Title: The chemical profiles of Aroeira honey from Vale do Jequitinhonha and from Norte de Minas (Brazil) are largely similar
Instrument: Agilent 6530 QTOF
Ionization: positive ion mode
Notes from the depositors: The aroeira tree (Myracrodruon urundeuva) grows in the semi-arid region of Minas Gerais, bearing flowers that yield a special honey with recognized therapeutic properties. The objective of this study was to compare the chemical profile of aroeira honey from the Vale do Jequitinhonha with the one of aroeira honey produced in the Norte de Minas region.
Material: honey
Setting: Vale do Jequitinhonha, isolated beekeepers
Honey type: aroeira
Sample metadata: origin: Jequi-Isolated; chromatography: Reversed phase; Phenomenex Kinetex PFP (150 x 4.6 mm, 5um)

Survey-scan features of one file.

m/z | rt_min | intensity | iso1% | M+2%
122.967 | 3.66 | 2.1e3 | - | -
167.033 | 3.66 | 1.8e3 | - | -
109.944 | 3.66 | 1.6e3 | - | -
125.023 | 3.66 | 1.3e3 | - | -
125.928 | 3.66 | 1.3e3 | - | -
316.995 | 3.67 | 1.3e3 | - | -
134.060 | 3.68 | 1.3e3 | - | -
142.905 | 3.68 | 1.1e3 | - | -
256.084 | 3.69 | 1.3e3 | - | -
137.046 | 3.70 | 4.9e3 | - | -
238.073 | 3.70 | 1.5e3 | - | -
347.099 | 3.70 | 1.2e3 | - | -
130.051 | 3.72 | 3.6e3 | - | -
254.993 | 3.72 | 1.2e3 | - | -
276.144 | 3.75 | 1.2e3 | - | -
140.986 | 3.75 | 1.2e3 | - | -
174.990 | 3.77 | 1.6e3 | - | -
241.944 | 3.78 | 2.0e3 | - | -
116.071 | 3.80 | 3.1e3 | - | -
219.019 | 3.80 | 1.1e3 | - | -
110.070 | 3.80 | 1.6e3 | - | -
216.122 | 3.80 | 1.5e3 | - | -
140.957 | 3.81 | 1.8e3 | - | -
149.061 | 3.81 | 1.6e3 | - | -
219.051 | 3.82 | 1.3e3 | - | -
218.046 | 3.83 | 4.6e3 | - | -
329.084 | 3.83 | 3.0e3 | 15 | -
100.956 | 3.83 | 1.5e3 | - | -
116.976 | 3.85 | 5.2e3 | - | -
353.303 | 3.85 | 2.0e3 | - | -
152.070 | 3.85 | 1.7e3 | - | -
234.149 | 3.85 | 1.1e3 | - | -
121.029 | 3.85 | 3.4e3 | - | -
122.096 | 3.85 | 2.8e3 | - | -
273.185 | 3.85 | 1.7e3 | - | -
109.944 | 3.85 | 1.5e3 | - | -
125.927 | 3.85 | 1.2e3 | - | -
126.967 | 3.85 | 1.2e3 | - | -
255.268 | 3.85 | 1.2e3 | - | -
315.157 | 3.86 | 2.1e3 | - | -
250.087 | 3.86 | 1.2e3 | - | -
130.991 | 3.86 | 1.1e3 | - | -
441.298 | 3.87 | 1.4e3 | 62 | -
137.965 | 3.87 | 1.4e3 | - | -
219.047 | 3.87 | 1.3e3 | - | -
275.111 | 3.88 | 2.3e3 | - | -
226.071 | 3.88 | 1.5e3 | - | -
109.102 | 3.88 | 1.1e3 | - | -
240.943 | 3.89 | 2.9e3 | - | -
104.009 | 3.90 | 1.4e3 | - | -
392.289 | 3.90 | 1.1e3 | - | -
267.058 | 3.92 | 1.8e3 | - | -
130.050 | 3.94 | 3.8e3 | - | -
166.959 | 3.94 | 1.7e3 | - | -
140.960 | 3.94 | 1.4e3 | - | -
152.073 | 3.96 | 1.5e3 | - | -
216.124 | 3.96 | 1.2e3 | - | -
137.047 | 3.97 | 5.0e3 | - | -
140.986 | 3.97 | 1.1e3 | - | -
254.995 | 3.98 | 1.3e3 | - | -
149.057 | 3.99 | 1.8e3 | - | -
106.065 | 4.00 | 5.2e3 | - | -
109.944 | 4.00 | 2.0e3 | - | -
353.303 | 4.00 | 1.4e3 | - | -
125.927 | 4.00 | 1.2e3 | - | -
392.287 | 4.01 | 1.3e3 | - | -
128.070 | 4.02 | 1.1e3 | - | -
316.996 | 4.02 | 1.3e3 | - | -
140.986 | 4.02 | 1.2e3 | - | -
244.942 | 4.06 | 1.9e3 | - | -
146.081 | 4.06 | 1.2e3 | - | -
120.953 | 4.07 | 2.1e3 | - | -
303.069 | 4.07 | 1.8e3 | - | -
340.129 | 4.07 | 1.3e3 | - | -
175.921 | 4.07 | 1.5e3 | - | -
112.049 | 4.07 | 1.1e3 | - | -
157.010 | 4.09 | 1.3e3 | - | -
179.070 | 4.10 | 1.3e3 | - | -
321.145 | 4.10 | 1.1e3 | - | -
152.980 | 4.11 | 1.6e3 | - | -
174.991 | 4.11 | 1.1e3 | - | -
267.059 | 4.12 | 1.7e3 | - | -
276.141 | 4.12 | 1.8e3 | - | -
122.966 | 4.14 | 1.8e3 | - | -
109.944 | 4.14 | 1.8e3 | - | -
315.157 | 4.14 | 1.5e3 | - | -
125.928 | 4.14 | 1.2e3 | - | -
106.065 | 4.15 | 4.5e3 | - | -
122.097 | 4.15 | 1.7e3 | - | -
276.145 | 4.16 | 1.8e3 | - | -
140.984 | 4.16 | 1.3e3 | - | -
316.994 | 4.17 | 1.5e3 | - | -
244.944 | 4.17 | 1.5e3 | - | -
111.045 | 4.17 | 1.4e3 | - | -
204.056 | 4.17 | 1.3e3 | - | -
150.982 | 4.17 | 1.1e3 | - | -
275.111 | 4.18 | 1.8e3 | - | -
138.964 | 4.18 | 2.7e3 | - | -
156.980 | 4.19 | 3.3e3 | - | -
110.069 | 4.19 | 1.5e3 | - | -
216.123 | 4.20 | 1.5e3 | - | -
337.045 | 4.20 | 1.2e3 | - | -
141.001 | 4.20 | 1.2e3 | - | -
140.954 | 4.21 | 1.5e3 | - | -
113.062 | 4.21 | 1.1e3 | - | -
126.949 | 4.22 | 1.2e3 | - | -
325.271 | 4.23 | 1.2e3 | - | -
265.023 | 4.23 | 1.9e3 | - | -
315.159 | 4.24 | 1.1e3 | - | -
122.971 | 4.25 | 1.4e3 | - | -
126.055 | 4.26 | 1.1e3 | - | -
157.007 | 4.29 | 1.2e3 | - | -
126.968 | 4.29 | 1.2e3 | - | -
122.097 | 4.32 | 2.7e3 | - | -
109.944 | 4.32 | 1.9e3 | - | -
124.039 | 4.33 | 1.2e3 | - | -
315.159 | 4.34 | 1.4e3 | - | -
198.930 | 4.34 | 1.1e3 | - | -
179.068 | 4.34 | 1.1e3 | - | -
273.184 | 4.35 | 1.1e3 | - | -
170.996 | 4.37 | 1.8e3 | - | -
134.893 | 4.37 | 1.6e3 | - | -
350.087 | 4.37 | 1.5e3 | - | -
142.906 | 4.37 | 1.2e3 | - | -
193.930 | 4.37 | 1.1e3 | - | -
166.961 | 4.38 | 1.5e3 | - | -
114.948 | 4.40 | 1.2e3 | - | -
254.997 | 4.41 | 1.2e3 | - | -
244.941 | 4.42 | 1.9e3 | - | -
316.996 | 4.44 | 1.1e3 | - | -
166.959 | 4.45 | 1.8e3 | - | -
140.957 | 4.45 | 2.0e3 | - | -
126.055 | 4.45 | 1.8e3 | - | -
109.944 | 4.47 | 2.2e3 | - | -
118.920 | 4.48 | 4.7e3 | - | -
122.097 | 4.48 | 2.8e3 | - | -
122.966 | 4.48 | 2.2e3 | - | -
132.102 | 4.50 | 2.3e3 | - | -
175.918 | 4.51 | 1.2e3 | - | -
127.073 | 4.53 | 1.2e3 | - | -
419.316 | 4.56 | 1.4e3 | - | -
345.142 | 4.56 | 1.1e3 | - | -
121.029 | 4.57 | 2.3e3 | - | -
141.958 | 4.57 | 1.5e3 | - | -
146.059 | 4.59 | 1.4e3 | - | -
230.137 | 4.60 | 1.5e3 | - | -
441.802 | 4.60 | 1.1e3 | - | -
134.942 | 4.60 | 1.1e3 | - | -
152.903 | 4.61 | 2.5e3 | - | -
216.123 | 4.66 | 1.3e3 | - | -
110.009 | 4.67 | 1.4e3 | - | -
282.131 | 4.68 | 1.4e3 | - | -
109.943 | 4.70 | 2.4e3 | - | -
107.068 | 4.70 | 1.1e3 | - | -
125.927 | 4.70 | 1.1e3 | - | -
122.097 | 4.71 | 3.1e3 | - | -
329.172 | 4.71 | 1.8e3 | - | -
315.155 | 4.71 | 1.5e3 | - | -
279.159 | 4.72 | 2.3e3 | 26 | -
297.240 | 4.72 | 1.7e3 | - | -
303.150 | 4.72 | 1.1e3 | - | -
328.129 | 4.72 | 1.7e3 | 27 | -
193.929 | 4.72 | 1.3e3 | - | -
298.129 | 4.74 | 1.7e3 | - | -
174.993 | 4.76 | 1.1e3 | - | -
278.149 | 4.77 | 1.2e3 | - | -
114.948 | 4.78 | 1.3e3 | - | -
248.149 | 4.80 | 2.4e3 | - | -
123.047 | 4.80 | 1.4e3 | - | -
371.314 | 4.80 | 1.1e3 | - | -
300.145 | 4.81 | 1.7e3 | - | -
144.102 | 4.82 | 1.7e3 | - | -
392.287 | 4.82 | 1.2e3 | - | -
308.113 | 4.83 | 3.2e3 | - | -
141.003 | 4.83 | 1.2e3 | - | -
234.149 | 4.83 | 1.1e3 | - | -
280.118 | 4.83 | 2.6e3 | - | -
149.065 | 4.83 | 1.5e3 | - | -
128.050 | 4.84 | 1.3e3 | - | -
237.088 | 4.85 | 4.1e3 | - | -
219.076 | 4.86 | 1.4e3 | - | -
109.064 | 4.87 | 1.4e3 | - | -
328.132 | 4.88 | 1.6e3 | - | -
366.116 | 4.88 | 1.9e3 | - | -
148.040 | 4.89 | 1.4e3 | - | -
132.102 | 4.90 | 3.6e3 | - | -
109.944 | 4.91 | 2.5e3 | - | -
122.967 | 4.91 | 1.7e3 | - | -
122.097 | 4.92 | 3.3e3 | - | -
121.030 | 4.92 | 3.1e3 | - | -
179.069 | 4.92 | 1.7e3 | - | -
123.115 | 4.92 | 1.2e3 | - | -
135.079 | 4.93 | 1.1e3 | - | -
204.058 | 4.94 | 1.2e3 | - | -
329.084 | 4.96 | 4.1e3 | 23 | -
300.144 | 4.96 | 1.9e3 | - | -
119.084 | 4.96 | 1.5e3 | - | -
311.114 | 4.96 | 1.2e3 | - | -
118.065 | 4.97 | 2.6e3 | - | -
110.068 | 4.97 | 1.5e3 | - | -
137.060 | 4.98 | 3.1e3 | - | -
107.050 | 4.98 | 3.0e3 | - | -
109.065 | 4.98 | 2.0e3 | - | -
112.955 | 4.98 | 1.9e3 | - | -
103.055 | 4.99 | 1.8e3 | - | -
220.027 | 4.99 | 1.6e3 | - | -
106.066 | 5.00 | 5.3e3 | - | -
122.096 | 5.00 | 3.2e3 | - | -
109.944 | 5.00 | 2.3e3 | - | -
122.966 | 5.00 | 1.8e3 | - | -
273.184 | 5.00 | 1.4e3 | - | -
303.147 | 5.00 | 1.3e3 | - | -
108.081 | 5.00 | 1.2e3 | - | -
122.069 | 5.00 | 1.1e3 | - | -
282.134 | 5.01 | 2.5e3 | 17 | -
315.157 | 5.01 | 2.0e3 | - | -
245.078 | 5.01 | 1.1e3 | - | -
152.981 | 5.02 | 1.5e3 | - | -
122.024 | 5.03 | 2.9e3 | - | -
174.126 | 5.03 | 1.2e3 | - | -
243.123 | 5.03 | 1.1e3 | - | -
313.176 | 5.03 | 1.1e3 | - | -
167.034 | 5.04 | 1.9e3 | - | -
122.054 | 5.04 | 1.6e3 | - | -
143.034 | 5.05 | 2.8e3 | - | -
116.931 | 5.05 | 1.8e3 | - | -
282.134 | 5.06 | 2.3e3 | - | -
122.969 | 5.06 | 1.6e3 | - | -
194.080 | 5.06 | 1.1e3 | - | -
174.121 | 5.08 | 1.2e3 | - | -
133.927 | 5.09 | 2.1e3 | - | -
441.298 | 5.10 | 1.3e3 | - | -
114.949 | 5.10 | 1.1e3 | - | -
258.134 | 5.12 | 3.4e3 | - | -
193.930 | 5.12 | 1.3e3 | - | -
316.993 | 5.12 | 1.2e3 | - | -
300.147 | 5.13 | 1.8e3 | - | -
365.109 | 5.13 | 1.1e3 | - | -
275.111 | 5.14 | 2.3e3 | - | -
166.959 | 5.14 | 1.5e3 | - | -
278.150 | 5.14 | 1.4e3 | - | -
230.140 | 5.15 | 4.0e3 | - | -
276.193 | 5.15 | 2.0e3 | - | -
141.002 | 5.15 | 1.1e3 | - | -
109.943 | 5.16 | 1.2e3 | - | -
122.096 | 5.17 | 3.3e3 | - | -
122.965 | 5.17 | 1.8e3 | - | -
245.079 | 5.17 | 1.5e3 | - | -
261.044 | 5.17 | 1.3e3 | - | -
124.040 | 5.17 | 1.2e3 | - | -
121.029 | 5.18 | 3.8e3 | - | -
297.240 | 5.18 | 3.2e3 | - | -
329.173 | 5.18 | 2.6e3 | 29 | -
109.102 | 5.18 | 1.8e3 | - | -
579.292 | 5.18 | 1.5e3 | - | -
255.267 | 5.18 | 1.4e3 | - | -
315.158 | 5.19 | 2.1e3 | - | -
271.261 | 5.19 | 1.3e3 | - | -
229.155 | 5.20 | 4.6e3 | - | -
353.302 | 5.20 | 1.6e3 | - | -
179.070 | 5.20 | 1.4e3 | - | -
161.061 | 5.20 | 3.1e3 | - | -
943.993 | 5.20 | 2.0e3 | - | -
244.942 | 5.20 | 1.8e3 | - | -
189.065 | 5.20 | 1.4e3 | - | -
174.992 | 5.20 | 1.3e3 | - | -
273.220 | 5.20 | 1.1e3 | - | -
414.270 | 5.22 | 2.5e3 | - | -
506.187 | 5.22 | 2.1e3 | 35 | -
248.150 | 5.22 | 1.7e3 | - | -
392.288 | 5.22 | 1.3e3 | - | -
316.997 | 5.22 | 1.1e3 | - | -
141.959 | 5.23 | 1.3e3 | - | -
234.146 | 5.23 | 1.2e3 | - | -
441.803 | 5.23 | 1.1e3 | - | -
170.997 | 5.24 | 1.4e3 | - | -
125.024 | 5.24 | 1.4e3 | - | -
371.317 | 5.24 | 1.3e3 | - | -
325.272 | 5.24 | 1.1e3 | - | -
419.314 | 5.25 | 1.3e3 | - | -
313.180 | 5.25 | 1.1e3 | - | -
180.976 | 5.25 | 1.1e3 | - | -
150.091 | 5.26 | 1.3e3 | - | -
126.967 | 5.26 | 1.3e3 | - | -
287.111 | 5.27 | 3.4e3 | 30 | -
122.969 | 5.28 | 1.4e3 | - | -
114.949 | 5.28 | 1.2e3 | - | -
296.114 | 5.28 | 1.2e3 | - | -
129.101 | 5.28 | 1.2e3 | - | -
300.147 | 5.28 | 1.2e3 | - | -
109.029 | 5.29 | 2.4e3 | - | -
165.057 | 5.29 | 1.1e3 | - | -
175.087 | 5.30 | 1.7e3 | - | -
203.081 | 5.30 | 1.7e3 | - | -
130.064 | 5.31 | 1.7e3 | - | -
158.060 | 5.31 | 1.5e3 | - | -
127.073 | 5.31 | 1.4e3 | - | -
170.995 | 5.32 | 1.3e3 | - | -
152.981 | 5.32 | 1.2e3 | - | -
141.960 | 5.33 | 1.3e3 | - | -
241.155 | 5.35 | 2.6e3 | - | -
234.150 | 5.35 | 1.2e3 | - | -
122.097 | 5.36 | 2.6e3 | - | -
122.965 | 5.36 | 1.6e3 | - | -
109.943 | 5.36 | 1.5e3 | - | -
365.106 | 5.36 | 1.1e3 | - | -
254.995 | 5.36 | 1.1e3 | - | -
116.930 | 5.37 | 1.5e3 | - | -
178.099 | 5.40 | 1.7e3 | - | -
118.066 | 5.40 | 1.5e3 | - | -
456.209 | 5.41 | 1.7e3 | - | -
178.096 | 5.41 | 1.6e3 | - | -
284.150 | 5.42 | 1.5e3 | - | -
128.050 | 5.42 | 2.4e3 | - | -
219.076 | 5.42 | 1.3e3 | - | -
137.964 | 5.42 | 1.3e3 | - | -
136.075 | 5.42 | 1.2e3 | - | -
149.064 | 5.43 | 1.8e3 | - | -
255.270 | 5.43 | 1.1e3 | - | -
308.113 | 5.44 | 1.7e3 | - | -
182.997 | 5.44 | 1.2e3 | - | -
148.040 | 5.44 | 1.2e3 | - | -
329.169 | 5.46 | 1.5e3 | - | -
129.055 | 5.46 | 1.4e3 | - | -
441.299 | 5.47 | 1.2e3 | - | -
126.950 | 5.47 | 1.3e3 | - | -
234.150 | 5.49 | 1.3e3 | - | -
193.929 | 5.50 | 1.7e3 | - | -
312.146 | 5.50 | 1.5e3 | - | -
152.905 | 5.51 | 1.8e3 | - | -
306.083 | 5.52 | 1.3e3 | - | -
291.072 | 5.52 | 1.2e3 | - | -
122.097 | 5.55 | 2.6e3 | - | -
110.035 | 5.55 | 1.2e3 | - | -
126.968 | 5.55 | 1.2e3 | - | -
133.065 | 5.55 | 1.2e3 | - | -
106.066 | 5.56 | 4.4e3 | - | -
141.958 | 5.56 | 1.5e3 | - | -
153.059 | 5.56 | 1.1e3 | - | -
290.096 | 5.57 | 1.2e3 | - | -
286.130 | 5.58 | 1.6e3 | - | -
102.128 | 5.58 | 2.4e3 | - | -
124.964 | 5.58 | 1.1e3 | - | -
137.965 | 5.59 | 1.2e3 | - | -
170.082 | 5.60 | 1.9e3 | - | -
140.959 | 5.60 | 1.6e3 | - | -
144.064 | 5.60 | 1.3e3 | - | -
141.001 | 5.60 | 1.1e3 | - | -
103.055 | 5.61 | 1.4e3 | - | -
206.093 | 5.61 | 1.3e3 | - | -
162.103 | 5.62 | 5.3e3 | 13 | -
118.066 | 5.64 | 2.2e3 | - | -
125.023 | 5.64 | 1.6e3 | - | -
161.060 | 5.64 | 1.8e3 | - | -
339.154 | 5.64 | 1.8e3 | - | -
353.303 | 5.64 | 1.4e3 | - | -
275.110 | 5.65 | 2.8e3 | - | -
152.981 | 5.66 | 1.6e3 | - | -
320.114 | 5.67 | 2.5e3 | - | -
229.060 | 5.67 | 2.0e3 | - | -
100.957 | 5.68 | 2.1e3 | - | -
122.096 | 5.69 | 2.6e3 | - | -
109.945 | 5.69 | 1.2e3 | - | -
315.157 | 5.70 | 1.3e3 | - | -
256.119 | 5.70 | 1.1e3 | - | -
140.958 | 5.71 | 1.4e3 | - | -
130.065 | 5.72 | 2.3e3 | - | -
222.113 | 5.72 | 1.6e3 | - | -
297.239 | 5.72 | 1.3e3 | - | -
231.077 | 5.73 | 3.0e3 | - | -
111.045 | 5.73 | 1.8e3 | - | -
203.081 | 5.73 | 1.1e3 | - | -
381.144 | 5.74 | 3.2e3 | - | -
244.944 | 5.74 | 1.5e3 | - | -
384.145 | 5.74 | 1.8e3 | 24 | -
270.134 | 5.75 | 2.5e3 | - | -
139.006 | 5.76 | 1.5e3 | - | -
124.039 | 5.78 | 1.6e3 | - | -
152.905 | 5.80 | 1.2e3 | - | -
105.034 | 5.80 | 1.1e3 | - | -
179.070 | 5.80 | 1.3e3 | - | -
243.121 | 5.80 | 1.1e3 | - | -
133.065 | 5.81 | 2.6e3 | - | -
120.082 | 5.81 | 1.9e3 | - | -
126.970 | 5.81 | 1.1e3 | - | -
365.110 | 5.82 | 1.3e3 | - | -
234.149 | 5.82 | 1.1e3 | - | -
254.140 | 5.83 | 2.1e3 | - | -
265.021 | 5.83 | 1.6e3 | - | -
310.128 | 5.83 | 1.2e3 | - | -
241.105 | 5.84 | 4.7e3 | 14 | -
216.122 | 5.85 | 1.1e3 | - | -
290.116 | 5.86 | 1.5e3 | - | -
313.091 | 5.86 | 1.1e3 | - | -
158.998 | 5.87 | 1.2e3 | - | -
322.129 | 5.89 | 3.4e3 | 28 | -
194.117 | 5.90 | 2.3e3 | - | -
135.043 | 5.90 | 1.7e3 | - | -
109.943 | 5.91 | 2.3e3 | - | -
399.141 | 5.91 | 1.3e3 | - | -
